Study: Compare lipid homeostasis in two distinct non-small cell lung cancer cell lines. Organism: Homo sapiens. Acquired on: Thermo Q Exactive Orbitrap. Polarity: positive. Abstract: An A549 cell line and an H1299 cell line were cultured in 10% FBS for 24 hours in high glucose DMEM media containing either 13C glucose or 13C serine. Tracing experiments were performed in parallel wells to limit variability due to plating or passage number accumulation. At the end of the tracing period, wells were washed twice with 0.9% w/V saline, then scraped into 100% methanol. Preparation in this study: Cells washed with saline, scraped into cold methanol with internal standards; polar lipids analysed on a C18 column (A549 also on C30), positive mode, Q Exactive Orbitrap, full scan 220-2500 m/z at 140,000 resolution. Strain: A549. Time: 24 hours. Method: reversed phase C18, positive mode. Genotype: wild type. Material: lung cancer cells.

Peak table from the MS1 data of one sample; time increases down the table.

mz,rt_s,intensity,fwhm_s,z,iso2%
892.5915,747,5.4e5,6,-,-
301.1401,747,2.6e5,6,-,-
725.5999,748,2.3e6,11,-,-
760.5250,748,2.3e6,6,1,-
679.5362,748,7.4e5,5,-,-
689.5717,748,7.0e5,5,1,54
688.5670,748,5.1e5,6,-,-
1006.8590,748,3.6e5,13,-,-
736.5265,748,3.0e5,12,-,-
860.7687,749,9.8e5,32,-,-
687.5648,749,6.6e5,7,-,-
882.5978,749,4.4e5,10,-,-
625.5755,749,1.4e6,7,1,-
748.9818,749,6.3e5,4,2,-
703.6256,749,6.2e5,17,-,-
834.5250,749,5.6e5,20,-,-
531.4617,749,4.9e5,28,-,-
369.3831,749,4.3e5,303,-,-
785.5158,749,4.0e5,4,-,-
806.7225,749,3.2e5,15,-,-
1026.7925,749,3.1e5,9,-,-
829.6301,750,7.3e5,7,-,-
647.5580,750,6.5e5,6,1,-
869.5489,750,3.9e5,7,1,-
325.3095,750,2.7e5,6,-,-
670.3368,750,2.5e5,14,-,-
537.5348,751,2.8e6,6,1,-
707.4058,751,2.0e6,6,1,-
739.6543,751,1.8e6,7,1,110
853.6724,751,1.3e6,7,1,47
559.5164,751,9.1e5,5,1,-
828.6248,751,5.8e5,20,-,-
831.6352,751,5.6e5,11,-,-
492.4259,751,5.4e5,308,-,-
838.5347,751,4.8e5,4,-,-
871.6426,751,4.7e5,6,-,-
816.7103,751,4.3e5,19,-,-
916.5976,751,3.3e5,10,-,-
816.5506,752,2.6e6,6,1,-
849.6596,752,2.4e6,9,1,86
742.5687,752,2.0e6,4,-,-
847.6536,752,2.0e6,7,-,-
743.6661,752,2.0e6,7,1,74
819.5613,752,1.6e6,7,1,81
683.3489,752,1.5e6,6,1,-
747.6786,752,6.9e5,8,-,-
788.5442,752,5.7e5,11,-,-
878.5847,752,4.9e5,11,-,-
585.5226,752,4.7e5,7,-,-
833.6465,752,4.5e5,12,-,-
866.5405,752,4.4e5,6,1,-
883.5992,752,4.2e5,10,-,-
837.5372,752,4.0e5,13,-,-
688.3048,752,3.9e5,3,-,-
750.5982,752,3.9e5,5,-,-
712.3607,752,3.4e5,3,-,-
749.6866,752,3.3e5,6,-,-
835.5282,752,3.3e5,18,-,-
1497.9590,752,2.4e5,5,-,-
861.6091,753,2.3e6,11,-,-
739.5817,753,2.0e6,10,1,-
807.6165,753,1.8e6,7,1,73
757.5445,753,1.7e6,7,1,-
764.5590,753,1.4e6,9,1,-
805.6108,753,1.3e6,7,-,-
806.6126,753,1.2e6,8,-,-
804.6066,753,1.1e6,5,-,-
770.5068,753,9.1e5,6,-,-
594.5441,753,4.8e5,5,-,-
535.3659,753,4.2e5,20,-,-
873.6492,753,4.0e5,7,-,-
283.2627,753,3.9e5,298,-,-
784.5107,753,3.4e5,16,-,-
653.5496,753,3.0e5,3,-,-
767.6534,753,2.3e5,4,-,-
737.5710,754,3.4e6,8,-,-
783.6315,754,3.4e6,8,-,-
754.5350,754,2.2e6,7,1,-
791.6565,754,1.9e6,7,1,42
591.5333,754,6.5e5,7,-,-
857.5498,754,3.2e5,8,-,-
846.5997,754,3.2e5,11,-,-
784.6345,754,3.3e6,9,-,-
809.6537,754,1.3e6,8,-,-
742.5949,754,3.5e5,7,-,-
359.3148,754,2.4e5,5,-,-
561.5231,755,2.8e6,6,1,-
339.2886,755,1.0e6,6,-,-
364.2606,755,9.9e5,7,-,-
740.4974,755,7.2e5,6,1,-
805.5784,755,7.1e5,6,1,-
480.3077,755,5.2e5,5,-,-
811.6619,755,4.3e5,6,-,-
854.5401,755,3.7e5,7,-,-
865.7252,755,3.5e5,12,-,-
719.6038,756,2.0e6,8,-,-
462.2971,756,1.4e6,6,1,-
848.5729,756,7.1e5,7,-,-
675.4068,756,6.0e5,8,-,-
1404.0776,756,5.3e5,4,1,-
881.5950,756,3.6e5,10,-,-
832.6372,756,2.9e5,12,-,-
661.3912,757,1.7e6,7,1,20
768.6118,757,8.8e5,3,-,-
564.5335,757,6.8e5,7,-,-
827.7086,757,5.9e5,21,1,-
828.5099,757,4.2e5,5,-,-
465.3069,757,3.7e5,6,-,-
836.5368,757,2.9e5,7,-,-
441.2966,757,2.7e5,12,-,-
790.5600,758,3.2e6,54,1,-
715.3992,758,6.5e5,4,1,-
602.4878,758,4.9e5,27,-,-
641.4775,758,2.7e5,9,-,-
498.3835,758,2.3e5,9,-,-
512.3990,758,2.3e5,9,-,-
794.6511,759,1.1e6,6,1,-
815.5526,759,7.7e5,20,-,-
820.6176,759,7.1e5,6,-,-
814.5515,759,5.1e5,11,-,-
810.5250,759,2.7e5,12,-,-
862.6328,759,2.2e6,9,1,63
869.6562,759,1.4e6,8,1,39
816.5868,759,6.9e5,5,-,-
891.6366,759,4.9e5,7,-,-
705.6123,759,4.5e5,4,-,-
789.5453,759,3.0e5,10,-,-
865.6417,760,2.5e6,8,1,95
772.6036,760,1.8e6,7,1,-
826.6125,760,1.3e6,11,-,-
877.6813,760,8.7e5,7,1,69
887.6224,760,6.9e5,8,1,97
1220.3448,760,6.9e5,5,1,93
850.5899,760,6.7e5,6,1,-
884.6119,760,6.2e5,12,1,-
872.6652,760,5.3e5,7,-,-
721.6146,760,4.2e5,6,-,-
665.5679,760,3.3e5,17,-,-
827.6185,761,1.2e6,11,-,-
767.6716,761,8.6e5,7,1,-
874.6715,761,5.8e5,7,-,-
827.5502,761,2.9e5,6,-,-
873.7725,761,2.5e5,6,-,-
775.5840,762,1.5e6,5,-,-
875.6757,762,7.6e5,8,1,-
773.6872,762,6.2e5,6,-,-
873.6689,762,6.0e5,8,-,-
881.6947,762,3.6e5,9,-,-
413.2655,762,3.2e5,18,-,-
819.6393,763,3.4e6,16,1,85
824.6555,763,2.7e6,7,-,-
822.5971,763,2.5e6,8,1,-
825.6078,763,2.5e6,11,-,-
803.5637,763,2.5e6,10,1,-
829.6725,763,2.3e6,7,1,40
820.5231,763,1.6e6,6,1,-
769.6738,763,1.0e6,9,1,77
823.5340,763,9.6e5,6,1,40
861.7718,763,7.8e5,35,-,-
807.5653,763,6.9e5,11,-,-
840.5776,763,5.8e5,10,-,-
635.5386,763,4.9e5,5,-,-
854.7280,763,4.4e5,24,-,-
321.2267,763,3.0e5,21,-,-
371.2184,763,2.8e5,14,-,-
848.6122,763,2.8e5,7,-,-
894.5589,763,2.6e5,7,-,-
823.6520,764,3.2e6,7,-,-
818.6015,764,2.3e6,8,1,-
772.5235,764,1.3e6,7,1,-
738.5886,764,6.5e5,12,-,-
917.6611,764,4.4e5,9,1,61
838.5337,764,3.5e5,3,-,-
916.6000,764,2.9e5,6,-,-
892.5561,764,2.8e5,7,-,-
566.5480,764,2.8e5,6,-,-
816.5506,764,1.7e6,6,1,-
812.5430,764,1.6e6,66,-,-
792.5864,764,1.5e6,5,-,-
723.5632,764,1.2e6,6,1,41
572.4874,764,1.2e6,26,1,-
587.5381,764,8.1e5,7,-,-
739.5937,764,5.8e5,15,-,-
806.5755,764,4.9e5,18,-,-
579.5347,764,4.1e5,3,-,-
736.5856,764,3.7e5,7,-,-
806.6054,764,3.3e5,9,-,-
742.6236,764,2.9e5,4,-,-
430.8875,764,2.8e5,16,-,-
577.5180,764,2.8e5,6,-,-
476.4018,764,2.6e5,288,-,-
807.6331,765,2.4e6,11,1,-
793.6159,765,2.4e6,8,-,-
740.5581,765,1.7e6,8,1,-
819.5603,765,1.1e6,6,1,46
742.5352,765,8.6e5,5,1,-
743.5695,765,7.9e5,10,-,-
735.6067,765,7.5e5,5,-,-
859.5987,765,6.6e5,5,-,-
737.6147,765,6.3e5,6,-,-
